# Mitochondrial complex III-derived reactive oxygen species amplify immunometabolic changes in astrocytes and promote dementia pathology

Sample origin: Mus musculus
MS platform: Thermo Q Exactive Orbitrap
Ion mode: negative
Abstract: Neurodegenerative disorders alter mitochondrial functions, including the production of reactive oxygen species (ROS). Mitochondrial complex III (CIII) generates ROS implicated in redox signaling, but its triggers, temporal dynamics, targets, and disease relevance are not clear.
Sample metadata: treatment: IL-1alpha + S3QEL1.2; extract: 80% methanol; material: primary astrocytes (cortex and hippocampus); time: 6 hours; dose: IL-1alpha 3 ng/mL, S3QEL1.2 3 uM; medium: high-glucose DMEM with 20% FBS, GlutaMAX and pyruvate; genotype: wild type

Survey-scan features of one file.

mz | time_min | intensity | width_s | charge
333.075 | 11.86 | 6.8e4 | 9 | -
436.085 | 11.86 | 6.2e4 | 7 | -
154.051 | 11.86 | 6.1e4 | 70 | -
126.056 | 11.86 | 5.6e4 | 48 | -
165.067 | 11.86 | 3.7e4 | 23 | -
244.030 | 11.86 | 2.9e4 | 9 | -
239.064 | 11.88 | 1.7e5 | 16 | -
273.050 | 11.88 | 1.5e5 | 13 | -
175.061 | 11.88 | 1.1e5 | 13 | -
436.039 | 11.88 | 1.0e5 | 10 | -
176.981 | 11.88 | 9.5e4 | 31 | -
123.056 | 11.88 | 8.7e4 | 58 | -
117.056 | 11.88 | 8.1e4 | 95 | -
467.033 | 11.88 | 7.5e4 | 9 | -
325.042 | 11.88 | 6.4e4 | 9 | -
223.020 | 11.88 | 6.1e4 | 21 | -
199.170 | 11.88 | 5.8e4 | 49 | -
356.036 | 11.88 | 5.1e4 | 7 | -
248.043 | 11.88 | 4.7e4 | 7 | -
169.025 | 11.88 | 4.6e4 | 42 | -
531.078 | 11.88 | 4.1e4 | 6 | -
224.068 | 11.88 | 3.9e4 | 7 | -
165.040 | 11.88 | 3.6e4 | 16 | -
172.098 | 11.88 | 3.5e4 | 43 | -
323.078 | 11.88 | 3.4e4 | 11 | -
194.046 | 11.90 | 2.4e5 | 13 | -
125.024 | 11.90 | 2.3e5 | 102 | -
382.100 | 11.90 | 1.8e5 | 12 | -
204.051 | 11.90 | 1.6e5 | 12 | -
170.997 | 11.90 | 1.0e5 | 40 | -
282.998 | 11.90 | 5.9e4 | 16 | -
326.025 | 11.90 | 5.8e4 | 11 | -
117.929 | 11.90 | 5.2e4 | 26 | -
163.039 | 11.90 | 3.9e4 | 32 | -
242.052 | 11.92 | 2.2e5 | 15 | -
208.934 | 11.92 | 2.2e5 | 16 | -
197.970 | 11.92 | 1.9e5 | 12 | -
258.982 | 11.92 | 1.2e5 | 16 | -
88.988 | 11.92 | 1.2e5 | 34 | -
270.101 | 11.92 | 1.1e5 | 74 | -
